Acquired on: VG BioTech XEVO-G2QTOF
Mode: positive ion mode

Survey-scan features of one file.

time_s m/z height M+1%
88 393.988 1.4e2 -
168 145.056 4.3e1 -
209 145.026 6.5e1 -
311 491.172 2.3e2 -
316 155.087 2.0e1 -
330 527.193 1.2e3 24
330 509.185 1.7e2 -
333 1053.375 7.8e1 -
351 483.205 1.6e2 -
705 142.124 7.2e1 -
757 142.124 4.4e1 -
797 141.954 1.6e2 -
